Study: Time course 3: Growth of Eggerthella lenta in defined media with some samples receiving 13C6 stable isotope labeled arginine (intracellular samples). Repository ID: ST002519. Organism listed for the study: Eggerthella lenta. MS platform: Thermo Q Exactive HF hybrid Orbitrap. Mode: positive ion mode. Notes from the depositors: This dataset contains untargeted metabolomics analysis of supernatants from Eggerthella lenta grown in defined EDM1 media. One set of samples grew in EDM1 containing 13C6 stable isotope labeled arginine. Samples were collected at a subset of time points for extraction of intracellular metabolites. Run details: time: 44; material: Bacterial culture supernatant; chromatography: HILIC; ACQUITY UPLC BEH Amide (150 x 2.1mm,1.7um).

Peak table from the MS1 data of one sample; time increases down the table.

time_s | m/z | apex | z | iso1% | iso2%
420 | 214.031 | 2.6e5 | - | - | -
420 | 95.049 | 1.9e5 | - | - | -
420 | 84.081 | 1.5e5 | - | - | -
420 | 142.004 | 1.4e5 | - | - | -
420 | 215.105 | 1.0e5 | - | - | -
420 | 437.906 | 6.1e4 | - | - | -
420 | 198.174 | 5.1e4 | - | - | -
420 | 214.210 | 4.5e4 | - | - | -
420 | 218.091 | 4.5e4 | - | - | -
420 | 274.874 | 4.3e4 | - | - | -
420 | 218.212 | 4.3e4 | - | - | -
420 | 214.205 | 4.2e4 | - | - | -
421 | 214.150 | 2.1e5 | - | - | -
421 | 60.056 | 8.8e4 | - | - | -
421 | 214.059 | 7.5e4 | - | - | -
421 | 213.207 | 7.1e4 | - | - | -
421 | 174.896 | 5.0e4 | - | - | -
421 | 157.134 | 4.8e4 | - | - | -
421 | 78.042 | 4.2e4 | - | - | -
421 | 258.127 | 4.2e4 | - | - | -
422 | 214.131 | 5.4e4 | - | - | -
422 | 184.134 | 4.1e4 | - | - | -
422 | 352.817 | 5.8e4 | - | - | -
423 | 214.122 | 8.3e4 | - | - | -
423 | 268.855 | 7.4e4 | - | - | -
423 | 139.915 | 6.3e4 | - | - | -
423 | 231.103 | 4.1e4 | - | - | -
424 | 128.118 | 1.5e5 | - | - | -
424 | 214.119 | 8.7e4 | - | - | -
424 | 197.168 | 6.9e4 | - | - | -
426 | 111.092 | 2.1e5 | - | - | -
426 | 142.098 | 4.1e4 | - | - | -
427 | 69.070 | 3.0e5 | - | - | -
427 | 214.035 | 1.9e5 | - | - | -
427 | 182.082 | 5.4e4 | - | - | -
427 | 204.124 | 1.0e5 | - | - | -
427 | 214.977 | 6.0e4 | - | - | -
427 | 196.156 | 5.4e4 | - | - | -
427 | 155.118 | 4.1e4 | - | - | -
428 | 232.027 | 4.1e5 | - | - | -
428 | 175.119 | 4.0e5 | - | - | -
428 | 133.099 | 2.8e5 | 1 | 11 | -
428 | 91.113 | 2.6e5 | - | - | -
428 | 137.119 | 2.4e5 | - | - | -
428 | 138.122 | 2.2e5 | - | - | -
428 | 269.983 | 2.2e5 | - | - | -
428 | 345.185 | 1.9e5 | - | - | -
428 | 254.008 | 1.5e5 | - | - | -
428 | 139.119 | 1.5e5 | - | - | -
428 | 102.128 | 1.2e5 | - | - | -
428 | 448.210 | 8.3e4 | - | - | -
428 | 319.116 | 7.8e4 | - | - | -
428 | 228.197 | 7.6e4 | - | - | -
428 | 263.025 | 6.8e4 | - | - | -
428 | 92.110 | 6.2e4 | - | - | -
428 | 363.121 | 6.1e4 | - | - | -
428 | 214.127 | 6.1e4 | - | - | -
428 | 273.054 | 6.1e4 | - | - | -
428 | 221.999 | 5.9e4 | - | - | -
428 | 447.203 | 5.9e4 | - | - | -
428 | 277.025 | 5.6e4 | - | - | -
428 | 192.040 | 5.5e4 | - | - | -
428 | 362.114 | 5.2e4 | - | - | -
428 | 234.027 | 5.1e4 | - | - | -
428 | 317.116 | 4.9e4 | - | - | -
428 | 131.676 | 4.8e4 | - | - | -
428 | 243.980 | 4.7e4 | - | - | -
428 | 219.048 | 4.5e4 | - | - | -
429 | 152.048 | 5.5e4 | - | - | -
429 | 132.530 | 4.5e4 | - | - | -
429 | 130.086 | 4.2e5 | 1 | 7 | 8
429 | 119.100 | 4.0e5 | - | - | -
429 | 70.065 | 3.2e5 | - | - | -
429 | 102.093 | 2.0e5 | - | - | -
429 | 220.028 | 1.4e5 | - | - | -
429 | 221.093 | 1.3e5 | - | - | -
429 | 97.076 | 9.1e4 | - | - | -
429 | 121.100 | 6.7e4 | - | - | -
430 | 142.086 | 3.4e5 | 1 | 5 | -
430 | 100.112 | 1.8e5 | - | - | -
430 | 237.176 | 1.5e5 | - | - | -
430 | 86.060 | 1.2e5 | - | - | -
430 | 215.104 | 8.6e4 | - | - | -
430 | 133.109 | 6.8e4 | - | - | -
430 | 231.130 | 5.8e4 | - | - | -
430 | 260.151 | 4.6e4 | - | - | -
430 | 283.999 | 4.4e4 | - | - | -
430 | 92.037 | 8.8e4 | - | - | -
430 | 98.071 | 5.8e4 | - | - | -
431 | 62.060 | 2.8e5 | - | - | -
431 | 159.969 | 1.2e5 | - | - | -
432 | 214.116 | 1.2e5 | - | - | -
432 | 172.097 | 8.2e4 | - | - | -
434 | 213.070 | 1.0e5 | - | - | -
434 | 304.892 | 4.6e4 | - | - | -
434 | 106.086 | 2.7e5 | - | - | -
434 | 214.071 | 2.5e5 | 1 | 9 | -
434 | 60.045 | 1.3e5 | - | - | -
434 | 231.111 | 9.8e4 | - | - | -
434 | 231.103 | 5.7e4 | - | - | -
434 | 213.208 | 5.4e4 | - | - | -
435 | 184.985 | 9.1e4 | - | - | -
435 | 138.103 | 7.3e4 | - | - | -
436 | 104.071 | 1.6e5 | - | - | -
436 | 198.181 | 8.5e4 | - | - | -
436 | 203.032 | 5.9e4 | - | - | -
436 | 214.049 | 4.4e4 | - | - | -
437 | 144.982 | 5.7e5 | 1 | 5 | 45
437 | 77.039 | 5.3e5 | - | - | -
437 | 70.065 | 3.1e5 | 1 | 5 | -
437 | 84.081 | 1.9e5 | - | - | -
437 | 114.066 | 1.8e5 | - | - | -
437 | 187.058 | 1.7e5 | - | - | -
437 | 208.167 | 7.3e4 | - | - | -
437 | 103.956 | 6.2e4 | - | - | -
437 | 131.930 | 5.7e4 | - | - | -
437 | 223.988 | 4.4e4 | - | - | -
437 | 287.889 | 4.3e4 | - | - | -
437 | 150.128 | 4.3e4 | - | - | -
438 | 172.957 | 8.6e4 | - | - | -
438 | 113.964 | 7.2e4 | - | - | -
438 | 121.966 | 5.0e4 | - | - | -
438 | 136.076 | 2.3e5 | - | - | -
438 | 214.119 | 8.5e4 | - | - | -
439 | 153.102 | 3.1e5 | 1 | 7 | -
440 | 214.129 | 5.4e4 | - | - | -
440 | 60.045 | 1.5e5 | - | - | -
441 | 77.039 | 5.6e5 | - | - | -
441 | 175.119 | 3.5e5 | - | - | -
441 | 102.055 | 2.8e5 | - | - | -
441 | 122.081 | 1.8e5 | - | - | -
441 | 214.150 | 1.8e5 | - | - | -
441 | 151.058 | 1.8e5 | - | - | -
441 | 194.023 | 1.8e5 | - | - | -
441 | 353.029 | 1.7e5 | - | - | -
441 | 95.049 | 1.7e5 | - | - | -
441 | 271.966 | 1.4e5 | - | - | -
441 | 245.005 | 1.1e5 | - | - | -
441 | 249.983 | 1.1e5 | - | - | -
441 | 87.026 | 1.1e5 | - | - | -
441 | 375.011 | 1.1e5 | - | - | -
441 | 61.011 | 1.1e5 | - | - | -
441 | 352.022 | 7.7e4 | - | - | -
441 | 239.954 | 6.7e4 | - | - | -
441 | 248.975 | 5.7e4 | - | - | -
441 | 209.996 | 5.0e4 | - | - | -
442 | 214.144 | 1.5e5 | - | - | -
442 | 88.076 | 1.8e5 | - | - | -
443 | 161.111 | 5.5e5 | - | - | -
443 | 70.065 | 2.9e5 | - | - | -
443 | 214.030 | 2.0e5 | - | - | -
443 | 150.062 | 1.1e5 | - | - | -
443 | 73.076 | 9.1e4 | - | - | -
443 | 215.104 | 8.3e4 | - | - | -
443 | 163.112 | 7.2e4 | - | - | -
444 | 86.060 | 1.7e5 | - | - | -
445 | 214.057 | 5.4e4 | - | - | -
446 | 84.081 | 1.3e5 | - | - | -
446 | 103.087 | 5.1e4 | - | - | -
447 | 88.076 | 1.8e5 | - | - | -
447 | 210.125 | 5.9e4 | - | - | -
447 | 197.168 | 5.4e4 | - | - | -
448 | 214.126 | 7.3e4 | - | - | -
448 | 132.107 | 5.5e4 | - | - | -
448 | 118.069 | 4.1e4 | - | - | -
449 | 194.118 | 3.2e5 | 1 | 18 | -
449 | 88.076 | 1.8e5 | - | - | -
449 | 100.112 | 1.6e5 | 1 | 9 | -
449 | 84.081 | 1.5e5 | - | - | -
449 | 122.064 | 1.2e5 | - | - | -
449 | 196.180 | 1.0e5 | - | - | -
449 | 105.037 | 8.9e4 | - | - | -
449 | 215.105 | 8.4e4 | - | - | -
449 | 74.099 | 5.2e4 | - | - | -
450 | 77.039 | 5.3e5 | 1 | 7 | -
450 | 70.065 | 3.5e5 | - | - | -
450 | 60.045 | 1.6e5 | - | - | -
450 | 64.016 | 8.2e4 | - | - | -
450 | 139.050 | 5.7e4 | - | - | -
450 | 214.123 | 5.5e4 | - | - | -
450 | 196.184 | 5.1e4 | - | - | -
451 | 74.098 | 7.1e4 | - | - | -
452 | 115.087 | 6.1e5 | - | - | -
452 | 72.081 | 4.5e5 | - | - | -
452 | 198.177 | 1.2e5 | - | - | -
452 | 142.948 | 6.5e4 | - | - | -
452 | 151.109 | 2.8e5 | - | - | -
453 | 75.100 | 1.7e5 | - | - | -
453 | 89.107 | 4.2e4 | - | - | -
454 | 140.996 | 4.6e4 | - | - | -
454 | 70.065 | 4.5e5 | - | - | -
454 | 196.180 | 8.8e4 | - | - | -
454 | 215.105 | 6.5e4 | - | - | -
455 | 304.893 | 5.9e4 | - | - | -
455 | 107.967 | 5.1e4 | - | - | -
456 | 164.930 | 4.2e4 | - | - | -
456 | 121.087 | 1.2e5 | - | - | -
457 | 64.016 | 1.8e5 | - | - | -
458 | 226.045 | 3.1e5 | 1 | 11 | -
458 | 137.130 | 1.6e5 | - | - | -
